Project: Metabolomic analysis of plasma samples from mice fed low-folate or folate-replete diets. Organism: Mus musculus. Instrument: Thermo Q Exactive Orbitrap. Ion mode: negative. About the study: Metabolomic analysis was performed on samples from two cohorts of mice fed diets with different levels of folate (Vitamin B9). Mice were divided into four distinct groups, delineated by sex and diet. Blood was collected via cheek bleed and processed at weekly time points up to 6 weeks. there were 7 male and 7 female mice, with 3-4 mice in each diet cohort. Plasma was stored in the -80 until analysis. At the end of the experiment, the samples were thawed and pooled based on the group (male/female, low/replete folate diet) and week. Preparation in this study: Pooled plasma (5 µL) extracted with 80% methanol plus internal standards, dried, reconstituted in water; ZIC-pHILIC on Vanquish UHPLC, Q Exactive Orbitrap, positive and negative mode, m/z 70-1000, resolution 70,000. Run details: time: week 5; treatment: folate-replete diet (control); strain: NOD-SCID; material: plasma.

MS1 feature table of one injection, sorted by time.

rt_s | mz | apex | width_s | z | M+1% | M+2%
1041 | 314.887 | 1.2e5 | 194 | - | - | -
1041 | 254.920 | 8.7e4 | 157 | - | - | -
1042 | 320.897 | 8.6e4 | 203 | - | - | -
1042 | 154.960 | 8.3e4 | 184 | - | - | -
1045 | 114.936 | 3.4e4 | 5 | - | - | -
1046 | 222.916 | 1.2e5 | 197 | - | - | -
1047 | 319.900 | 2.6e4 | 195 | - | - | -
1050 | 116.960 | 4.3e4 | 218 | - | - | -
1051 | 115.077 | 2.5e5 | 30 | - | - | -
1051 | 125.900 | 7.2e4 | 34 | - | - | -
1051 | 114.936 | 3.1e4 | 8 | - | - | -
1051 | 94.984 | 2.8e4 | 29 | - | - | -
1052 | 354.880 | 5.5e4 | 93 | - | - | -
1054 | 80.965 | 2.2e5 | 15 | - | - | -
1054 | 460.848 | 2.6e4 | 62 | - | - | -
1056 | 204.914 | 1.5e5 | 120 | - | - | -
1056 | 262.909 | 7.8e4 | 79 | - | - | -
1056 | 336.870 | 5.2e4 | 123 | - | - | -
1056 | 260.930 | 3.8e4 | 68 | - | - | -
1056 | 294.912 | 3.5e4 | 34 | - | - | -
1057 | 143.108 | 3.0e5 | 6 | - | - | -
1057 | 194.953 | 4.0e4 | 70 | - | - | -
1058 | 377.984 | 5.5e4 | 37 | - | - | -
1058 | 328.880 | 5.1e4 | 58 | - | - | -
1058 | 282.912 | 2.6e4 | 33 | - | - | -
1059 | 244.906 | 1.4e5 | 63 | - | - | -
1059 | 310.879 | 1.2e5 | 34 | - | - | -
1059 | 312.012 | 7.8e4 | 108 | - | - | -
1059 | 376.862 | 6.9e4 | 57 | - | - | -
1061 | 312.902 | 4.5e4 | 24 | - | - | -
1061 | 394.852 | 4.4e4 | 12 | - | - | -
1061 | 483.948 | 3.5e4 | 11 | - | - | -
1061 | 343.872 | 3.3e4 | 6 | - | - | -
1062 | 350.871 | 9.8e4 | 16 | - | - | -
1062 | 417.977 | 4.6e4 | 16 | - | - | -
1062 | 482.826 | 4.1e4 | 7 | - | - | -
1062 | 589.913 | 3.2e4 | 11 | - | - | -
1062 | 352.895 | 2.9e4 | 13 | - | - | -
1062 | 556.798 | 2.9e4 | 5 | - | - | -
1062 | 534.816 | 2.8e4 | 7 | - | - | -
1062 | 396.854 | 2.8e4 | 5 | - | - | -
1062 | 286.923 | 2.7e4 | 13 | - | - | -
1062 | 426.861 | 2.7e4 | 15 | - | - | -
1062 | 512.834 | 2.6e4 | 7 | - | - | -
1063 | 169.099 | 1.1e5 | 249 | - | - | -
1063 | 540.822 | 6.5e4 | 8 | - | - | -
1063 | 456.836 | 6.2e4 | 7 | - | - | -
1063 | 291.896 | 5.0e4 | 7 | - | - | -
1063 | 375.870 | 4.5e4 | 7 | - | - | -
1063 | 418.867 | 3.5e4 | 10 | - | - | -
1063 | 628.773 | 3.5e4 | 8 | - | - | -
1063 | 388.866 | 3.4e4 | 5 | - | - | -
1063 | 522.806 | 3.4e4 | 11 | - | - | -
1063 | 434.844 | 3.3e4 | 11 | - | - | -
1064 | 80.965 | 2.3e5 | 11 | - | - | -
1064 | 384.877 | 1.1e5 | 8 | - | - | -
1064 | 434.857 | 7.5e4 | 7 | - | - | -
1064 | 408.856 | 6.3e4 | 10 | - | - | -
1064 | 331.895 | 5.2e4 | 13 | - | - | -
1064 | 417.863 | 5.2e4 | 8 | - | - | -
1064 | 344.878 | 5.1e4 | 7 | - | - | -
1064 | 373.887 | 4.9e4 | 7 | - | - | -
1064 | 364.874 | 4.7e4 | 11 | - | - | -
1064 | 840.707 | 4.6e4 | 8 | - | - | -
1064 | 474.849 | 4.4e4 | 11 | - | - | -
1064 | 336.890 | 4.4e4 | 7 | - | - | -
1064 | 640.783 | 4.3e4 | 11 | - | - | -
1064 | 355.874 | 4.3e4 | 7 | - | - | -
1064 | 646.788 | 3.9e4 | 11 | - | - | -
1064 | 351.891 | 3.5e4 | 10 | - | - | -
1064 | 311.892 | 3.4e4 | 8 | - | - | -
1064 | 450.844 | 3.3e4 | 5 | - | - | -
1064 | 303.903 | 3.3e4 | 6 | - | - | -
1064 | 397.860 | 3.3e4 | 8 | - | - | -
1064 | 389.872 | 3.1e4 | 6 | - | - | -
1064 | 462.850 | 3.1e4 | 7 | - | - | -
1065 | 515.833 | 4.0e4 | 6 | - | - | -
1065 | 356.886 | 4.0e4 | 8 | - | - | -
1065 | 620.787 | 3.4e4 | 7 | - | - | -
1065 | 576.806 | 3.4e4 | 7 | - | - | -
1065 | 503.824 | 3.4e4 | 6 | - | - | -
1065 | 562.801 | 3.4e4 | 7 | - | - | -
1065 | 523.821 | 3.3e4 | 5 | - | - | -
1065 | 495.836 | 3.2e4 | 8 | - | - | -
1065 | 470.842 | 2.9e4 | 6 | - | - | -
1065 | 601.802 | 2.6e4 | 7 | - | - | -
1065 | 567.804 | 2.6e4 | 6 | - | - | -
1067 | 852.720 | 7.7e4 | 7 | - | - | -
1067 | 746.750 | 5.2e4 | 7 | - | - | -
1067 | 580.815 | 4.5e4 | 15 | - | - | -
1067 | 735.755 | 4.4e4 | 8 | - | - | -
1067 | 693.767 | 4.2e4 | 6 | - | - | -
1067 | 91.639 | 3.6e4 | 7 | - | - | -
1067 | 673.771 | 3.4e4 | 11 | - | - | -
1067 | 799.732 | 3.3e4 | 6 | - | - | -
1068 | 841.724 | 5.6e4 | 9 | - | - | -
1068 | 894.706 | 4.7e4 | 8 | - | - | -
1068 | 127.898 | 3.9e4 | 24 | - | - | -
1068 | 760.756 | 3.9e4 | 6 | - | - | -
1069 | 123.902 | 2.9e5 | 17 | - | - | -
1069 | 125.900 | 8.9e4 | 7 | - | - | -
1069 | 82.974 | 7.6e4 | 11 | - | - | -
1069 | 788.742 | 6.0e4 | 7 | - | - | -
1069 | 878.712 | 5.5e4 | 14 | - | - | -
1069 | 726.752 | 3.4e4 | 9 | - | - | -
1069 | 79.865 | 3.1e4 | 8 | - | - | -
1069 | 780.746 | 2.8e4 | 6 | - | - | -
1070 | 802.741 | 2.5e5 | 26 | - | - | -
1070 | 895.374 | 1.4e5 | 27 | - | - | -
1070 | 966.018 | 8.4e4 | 26 | - | - | -
1070 | 696.774 | 8.3e4 | 26 | - | - | -
1070 | 188.930 | 5.5e4 | 7 | - | - | -
1070 | 127.040 | 3.0e4 | 323 | - | - | -
1070 | 914.702 | 2.5e4 | 5 | - | - | -
1071 | 754.756 | 5.2e4 | 8 | - | - | -
1071 | 803.408 | 5.1e4 | 28 | - | - | -
1072 | 739.263 | 1.0e5 | 27 | - | - | -
1072 | 162.950 | 7.0e4 | 19 | - | - | -
1072 | 156.955 | 2.7e4 | 5 | - | - | -
1072 | 808.065 | 2.6e4 | 11 | - | - | -
1074 | 162.953 | 2.3e5 | 7 | - | - | -
1074 | 182.989 | 1.6e5 | 21 | - | - | -
1074 | 96.978 | 1.3e5 | 226 | - | - | -
1074 | 825.232 | 9.3e4 | 26 | - | - | -
1074 | 114.936 | 6.7e4 | 32 | - | - | -
1074 | 91.639 | 6.7e4 | 15 | - | - | -
1074 | 186.973 | 4.3e4 | 26 | - | - | -
1074 | 99.007 | 4.1e4 | 6 | - | - | -
1075 | 115.077 | 2.9e5 | 85 | - | - | -
1075 | 164.978 | 1.1e5 | 20 | - | - | -
1075 | 188.948 | 9.0e4 | 6 | - | - | -
1075 | 294.921 | 8.2e4 | 5 | - | - | -
1075 | 200.958 | 7.0e4 | 30 | - | - | -
1075 | 150.963 | 5.2e4 | 19 | - | - | -
1075 | 122.961 | 4.7e4 | 22 | - | - | -
1075 | 153.093 | 3.6e4 | 39 | - | - | -
1075 | 138.999 | 3.3e4 | 6 | - | - | -
1076 | 82.975 | 3.0e5 | 12 | - | - | -
1076 | 897.710 | 2.8e5 | 27 | 1 | 20 | -
1076 | 860.054 | 2.3e5 | 26 | - | - | -
1076 | 348.889 | 1.5e5 | 15 | - | - | -
1076 | 122.972 | 1.1e5 | 19 | - | - | -
1076 | 362.892 | 1.0e5 | 14 | - | - | -
1076 | 754.422 | 8.1e4 | 24 | - | - | -
1076 | 246.931 | 6.7e4 | 24 | - | - | -
1076 | 874.052 | 6.6e4 | 26 | - | - | -
1076 | 909.039 | 6.3e4 | 9 | - | - | -
1076 | 896.042 | 5.6e4 | 7 | - | - | -
1076 | 356.905 | 4.6e4 | 7 | - | - | -
1076 | 122.932 | 4.1e4 | 7 | - | - | -
1076 | 240.950 | 4.0e4 | 21 | - | - | -
1076 | 129.020 | 3.1e4 | 12 | - | - | -
1077 | 162.968 | 2.6e5 | 17 | - | - | -
1077 | 376.908 | 1.8e5 | 16 | - | - | -
1077 | 772.250 | 1.3e5 | 8 | - | - | -
1077 | 666.283 | 9.8e4 | 28 | 2 | 85 | -
1077 | 633.298 | 8.6e4 | 28 | 2 | 83 | -
1077 | 372.895 | 7.8e4 | 17 | - | - | -
1077 | 931.195 | 7.7e4 | 19 | - | - | -
1077 | 185.977 | 5.1e4 | 14 | - | - | -
1077 | 454.353 | 4.3e4 | 13 | - | - | -
1077 | 134.047 | 4.0e4 | 15 | - | - | -
1078 | 908.710 | 2.4e5 | 27 | - | - | -
1078 | 368.385 | 2.1e5 | 19 | - | - | -
1078 | 484.852 | 1.7e5 | 15 | - | - | -
1078 | 256.927 | 1.6e5 | 14 | - | - | -
1078 | 416.900 | 1.4e5 | 14 | - | - | -
1078 | 803.074 | 1.4e5 | 17 | - | - | -
1078 | 792.247 | 1.3e5 | 7 | - | - | -
1078 | 277.925 | 1.2e5 | 16 | - | - | -
1078 | 295.406 | 1.1e5 | 16 | - | - | -
1078 | 970.688 | 1.1e5 | 17 | - | - | -
1078 | 266.930 | 1.1e5 | 22 | - | - | -
1078 | 719.267 | 1.0e5 | 29 | 2 | 135 | -
1078 | 142.983 | 9.4e4 | 23 | - | - | -
1078 | 91.640 | 8.9e4 | 13 | - | - | -
1078 | 296.920 | 8.4e4 | 16 | - | - | -
1078 | 156.955 | 5.8e4 | 15 | - | - | -
1078 | 158.989 | 5.8e4 | 5 | - | - | -
1078 | 79.865 | 4.7e4 | 14 | - | - | -
1078 | 103.414 | 4.0e4 | 24 | - | - | -
1078 | 85.752 | 2.9e4 | 16 | - | - | -
1078 | 76.200 | 2.6e4 | 26 | - | - | -
1079 | 453.851 | 2.8e5 | 17 | - | - | -
1079 | 754.088 | 2.7e5 | 26 | - | - | -
1079 | 683.444 | 1.8e5 | 17 | - | - | -
1079 | 190.956 | 1.7e5 | 17 | - | - | -
1079 | 526.829 | 1.5e5 | 30 | - | - | -
1079 | 171.961 | 1.4e5 | 16 | - | - | -
1079 | 864.725 | 1.3e5 | 21 | - | - | -
1079 | 237.933 | 9.2e4 | 14 | - | - | -
1079 | 895.707 | 7.9e4 | 16 | - | - | -
1079 | 468.856 | 5.5e4 | 10 | - | - | -
1079 | 732.430 | 5.2e4 | 23 | 3 | 95 | -
1079 | 87.974 | 4.0e4 | 23 | - | - | -
1079 | 180.927 | 3.8e4 | 23 | - | - | -
1079 | 73.978 | 3.1e4 | 17 | - | - | -
1079 | 70.313 | 2.9e4 | 9 | - | - | -
1081 | 310.936 | 2.2e5 | 19 | - | - | -
1081 | 134.974 | 1.9e5 | 19 | - | - | -
1081 | 845.230 | 1.2e5 | 21 | - | - | -
1081 | 983.678 | 1.2e5 | 17 | - | - | -
1081 | 334.876 | 9.8e4 | 15 | - | - | -
1081 | 294.891 | 9.6e4 | 14 | - | - | -
1081 | 228.948 | 8.8e4 | 8 | - | - | -
1081 | 482.872 | 8.7e4 | 14 | - | - | -
1081 | 262.908 | 7.2e4 | 23 | - | - | -
1081 | 306.923 | 6.8e4 | 26 | - | - | -
1081 | 124.002 | 5.6e4 | 15 | - | - | -
1081 | 122.931 | 5.3e4 | 20 | - | - | -
1081 | 377.984 | 5.3e4 | 15 | - | - | -
1081 | 100.002 | 5.0e4 | 20 | - | - | -
1081 | 402.885 | 4.9e4 | 16 | - | - | -
1081 | 438.866 | 4.4e4 | 15 | - | - | -
1082 | 80.965 | 3.0e5 | 22 | - | - | -
1082 | 162.955 | 2.7e5 | 16 | - | - | -
1082 | 401.371 | 2.4e5 | 24 | - | - | -
1082 | 652.793 | 2.1e5 | 20 | 1 | 16 | 29
1082 | 122.964 | 1.4e5 | 10 | - | - | -
1082 | 188.933 | 1.2e5 | 6 | - | - | -
1082 | 107.934 | 1.0e5 | 37 | - | - | -
1082 | 208.955 | 9.8e4 | 20 | - | - | -
1082 | 480.854 | 8.9e4 | 13 | - | - | -
1082 | 400.842 | 8.8e4 | 16 | - | - | -
1082 | 162.905 | 8.7e4 | 13 | - | - | -
1082 | 686.281 | 7.9e4 | 32 | - | - | -
1082 | 228.839 | 7.3e4 | 14 | - | - | -
1082 | 580.315 | 7.0e4 | 15 | - | - | -
1082 | 560.820 | 6.2e4 | 14 | - | - | -
1082 | 166.051 | 6.2e4 | 13 | - | - | -
1082 | 122.974 | 6.1e4 | 16 | - | - | -
1082 | 792.747 | 6.1e4 | 28 | - | - | -
1082 | 219.182 | 5.7e4 | 10 | - | - | -
1082 | 88.041 | 5.1e4 | 9 | - | - | -
1082 | 180.971 | 4.3e4 | 20 | - | - | -
1082 | 162.937 | 3.8e4 | 15 | - | - | -
1083 | 348.389 | 2.9e5 | 15 | - | - | -
1083 | 758.760 | 1.4e5 | 16 | - | - | -
1083 | 944.027 | 1.1e5 | 16 | - | - | -
1083 | 878.215 | 9.0e4 | 15 | - | - | -
1083 | 873.717 | 8.2e4 | 26 | - | - | -
1083 | 860.388 | 8.1e4 | 22 | - | - | -
1083 | 767.754 | 7.9e4 | 19 | - | - | -
1083 | 825.064 | 7.5e4 | 29 | - | - | -
1083 | 613.302 | 7.1e4 | 29 | - | - | -
1083 | 984.179 | 5.5e4 | 13 | - | - | -
1083 | 343.898 | 5.2e4 | 17 | - | - | -
1083 | 126.056 | 3.9e4 | 6 | - | - | -
1084 | 838.064 | 2.8e5 | 26 | - | - | -
1084 | 141.982 | 9.1e4 | 23 | - | - | -
1084 | 719.099 | 7.8e4 | 21 | - | - | -
1084 | 894.704 | 3.7e4 | 12 | - | - | -
1085 | 767.419 | 2.4e5 | 26 | - | - | -
1085 | 873.384 | 2.3e5 | 24 | - | - | -
1085 | 732.096 | 1.8e5 | 11 | - | - | -
1085 | 931.698 | 1.1e5 | 26 | - | - | -
1085 | 560.319 | 8.7e4 | 28 | - | - | -
1085 | 162.907 | 8.6e4 | 13 | - | - | -
1085 | 838.397 | 8.2e4 | 12 | - | - | -
1085 | 185.972 | 7.0e4 | 23 | - | - | -
1085 | 188.870 | 4.1e4 | 21 | - | - | -
1086 | 789.409 | 2.8e5 | 27 | - | - | -
1086 | 789.744 | 9.8e4 | 24 | 3 | 91 | -
1086 | 979.350 | 6.0e4 | 11 | - | - | -
1086 | 768.087 | 5.8e4 | 16 | - | - | -
1086 | 904.203 | 4.9e4 | 11 | - | - | -
1086 | 760.757 | 4.3e4 | 11 | - | - | -
1088 | 898.211 | 5.9e4 | 28 | - | - | -
1088 | 134.986 | 5.6e4 | 18 | - | - | -
1088 | 683.778 | 5.1e4 | 6 | - | - | -
1089 | 950.693 | 1.1e5 | 27 | - | - | -
1089 | 909.038 | 4.0e4 | 8 | - | - | -
1090 | 91.640 | 4.2e4 | 7 | - | - | -
1090 | 150.002 | 2.9e4 | 6 | - | - | -
1091 | 852.719 | 8.7e4 | 18 | - | - | -
1091 | 100.989 | 3.3e4 | 12 | - | - | -
1092 | 816.743 | 6.7e4 | 11 | - | - | -
1092 | 797.415 | 6.2e4 | 9 | - | - | -
1092 | 794.734 | 5.1e4 | 7 | - | - | -
1092 | 784.085 | 4.2e4 | 11 | - | - | -
1092 | 762.094 | 4.1e4 | 8 | - | - | -
1092 | 140.966 | 3.9e4 | 14 | - | - | -
1092 | 830.729 | 2.7e4 | 8 | - | - | -
1092 | 135.945 | 2.5e4 | 12 | - | - | -
1093 | 710.778 | 8.7e4 | 8 | - | - | -
1093 | 878.713 | 7.8e4 | 14 | - | - | -
1093 | 783.758 | 7.5e4 | 10 | - | - | -
1093 | 889.723 | 5.4e4 | 10 | - | - | -
1093 | 865.378 | 4.9e4 | 8 | - | - | -
1093 | 724.089 | 3.5e4 | 7 | - | - | -
1093 | 737.420 | 3.0e4 | 6 | - | - | -
1093 | 118.041 | 2.9e4 | 9 | - | - | -
1095 | 339.900 | 1.5e5 | 11 | - | - | -
1095 | 677.793 | 1.2e5 | 6 | - | - | -
1095 | 604.811 | 1.1e5 | 10 | - | - | -
1095 | 551.828 | 1.0e5 | 10 | - | - | -
1095 | 779.736 | 9.4e4 | 11 | - | - | -
1095 | 730.774 | 8.7e4 | 7 | - | - | -
1095 | 799.733 | 8.2e4 | 12 | 1 | 39 | -
1095 | 763.763 | 8.1e4 | 10 | - | - | -
1095 | 836.742 | 8.0e4 | 8 | - | - | -
1095 | 726.751 | 7.8e4 | 12 | - | - | -
1095 | 640.783 | 7.6e4 | 12 | - | - | -
1095 | 819.406 | 7.2e4 | 8 | - | - | -
1095 | 571.826 | 6.5e4 | 10 | - | - | -
1095 | 748.763 | 6.1e4 | 12 | - | - | -
1095 | 869.728 | 5.9e4 | 8 | - | - | -
1095 | 832.714 | 5.8e4 | 10 | - | - | -
1095 | 830.054 | 4.3e4 | 11 | - | - | -
1095 | 905.696 | 3.9e4 | 11 | - | - | -
1095 | 900.697 | 3.9e4 | 7 | - | - | -
1095 | 722.787 | 3.3e4 | 7 | - | - | -
1095 | 727.254 | 2.8e4 | 8 | - | - | -
1096 | 392.882 | 1.9e5 | 10 | - | - | -
1096 | 359.896 | 1.4e5 | 12 | - | - | -
1096 | 808.758 | 1.3e5 | 11 | - | - | -
1096 | 624.809 | 1.2e5 | 10 | - | - | -
1096 | 490.859 | 1.0e5 | 12 | - | - | -
1096 | 914.723 | 1.0e5 | 8 | - | - | -
1096 | 673.771 | 8.8e4 | 11 | - | - | -
1096 | 693.767 | 8.4e4 | 12 | 1 | 23 | -
1096 | 657.795 | 7.9e4 | 10 | - | - | -
1096 | 567.804 | 7.0e4 | 11 | - | - | -
1096 | 885.700 | 4.8e4 | 7 | - | - | -
1096 | 808.064 | 3.9e4 | 12 | - | - | -
1096 | 106.994 | 3.6e4 | 18 | - | - | -
1096 | 543.841 | 3.1e4 | 7 | - | - | -
1096 | 775.771 | 2.8e4 | 8 | - | - | -
1097 | 355.874 | 1.5e5 | 10 | - | - | -
1097 | 424.888 | 1.3e5 | 13 | - | - | -
1097 | 375.870 | 1.2e5 | 10 | - | - | -
1097 | 596.825 | 1.2e5 | 11 | - | - | -
1097 | 252.951 | 1.1e5 | 13 | - | - | -
1097 | 746.748 | 9.6e4 | 12 | 1 | 30 | -
1097 | 587.800 | 7.0e4 | 10 | - | - | -
1097 | 286.917 | 6.5e4 | 10 | - | - | -
1097 | 296.941 | 5.5e4 | 13 | - | - | -
1097 | 702.792 | 5.4e4 | 8 | - | - | -
1097 | 843.388 | 3.9e4 | 12 | - | - | -
1098 | 384.895 | 2.5e5 | 13 | - | - | -
1098 | 278.931 | 1.8e5 | 16 | - | - | -
1098 | 840.707 | 1.4e5 | 11 | 1 | 21 | 15
1098 | 734.739 | 1.3e5 | 10 | - | - | -
1098 | 620.787 | 7.9e4 | 11 | - | - | -
1098 | 530.852 | 6.0e4 | 13 | - | - | -
1098 | 648.770 | 4.4e4 | 11 | - | - | -
1098 | 681.758 | 4.4e4 | 8 | - | - | -
1098 | 461.838 | 4.0e4 | 11 | - | - | -
1098 | 616.822 | 3.0e4 | 8 | - | - | -
1098 | 409.358 | 2.9e4 | 7 | - | - | -
1098 | 563.839 | 2.9e4 | 5 | - | - | -
1099 | 318.923 | 2.3e5 | 16 | - | - | -
1099 | 408.856 | 2.1e5 | 12 | 1 | 17 | -
1099 | 628.774 | 1.6e5 | 12 | 1 | 10 | -
1099 | 125.900 | 9.4e4 | 19 | - | - | -
1099 | 946.672 | 8.5e4 | 11 | - | - | -
1099 | 754.737 | 6.5e4 | 6 | - | - | -
1099 | 701.753 | 5.1e4 | 7 | - | - | -
1099 | 595.787 | 4.8e4 | 10 | - | - | -
1099 | 787.722 | 4.4e4 | 7 | - | - | -
1099 | 351.909 | 4.3e4 | 8 | - | - | -
1099 | 807.720 | 4.0e4 | 10 | - | - | -
1099 | 668.766 | 3.7e4 | 11 | - | - | -
1099 | 211.958 | 3.6e4 | 17 | - | - | -
1099 | 860.703 | 3.5e4 | 6 | - | - | -
1101 | 456.836 | 2.5e5 | 12 | - | - | -
1101 | 522.807 | 1.7e5 | 13 | - | - | -
1101 | 562.801 | 1.2e5 | 13 | - | - | -
1101 | 125.005 | 5.9e4 | 18 | - | - | -
1101 | 575.791 | 5.1e4 | 10 | - | - | -
1101 | 363.861 | 5.1e4 | 10 | - | - | -
1101 | 742.725 | 4.9e4 | 6 | - | - | -
1101 | 368.922 | 4.8e4 | 10 | - | - | -
1101 | 762.724 | 4.4e4 | 6 | - | - | -
1101 | 815.705 | 4.1e4 | 6 | - | - | -
1101 | 656.757 | 3.9e4 | 8 | - | - | -
1101 | 383.857 | 3.9e4 | 7 | - | - | -
1101 | 962.645 | 3.9e4 | 8 | - | - | -
1101 | 689.745 | 3.9e4 | 7 | - | - | -
1101 | 603.774 | 3.8e4 | 8 | - | - | -
1101 | 709.740 | 2.7e4 | 7 | 1 | 60 | -
1102 | 856.680 | 7.9e4 | 10 | - | - | -
1102 | 578.775 | 7.5e4 | 13 | - | - | -
1102 | 469.825 | 5.2e4 | 8 | - | - | -
1102 | 636.761 | 4.7e4 | 6 | - | - | -
1102 | 302.949 | 3.3e4 | 13 | - | - | -
1102 | 425.830 | 3.2e4 | 11 | - | - | -
1102 | 858.680 | 2.5e4 | 6 | - | - | -
1103 | 538.781 | 1.2e5 | 16 | - | - | -
1103 | 644.748 | 9.8e4 | 11 | - | - | -
1103 | 750.715 | 8.3e4 | 10 | 1 | 24 | -
1103 | 424.830 | 6.8e4 | 15 | - | - | -
1103 | 872.654 | 6.2e4 | 10 | - | - | -
1103 | 196.985 | 4.0e4 | 17 | - | - | -
1103 | 131.013 | 3.6e4 | 16 | - | - | -
1103 | 978.619 | 3.5e4 | 7 | - | - | -
1103 | 408.914 | 3.2e4 | 11 | - | - | -
1103 | 700.715 | 3.2e4 | 10 | - | - | -
1103 | 180.933 | 3.0e4 | 17 | - | - | -
1103 | 145.986 | 2.9e4 | 12 | - | - | -
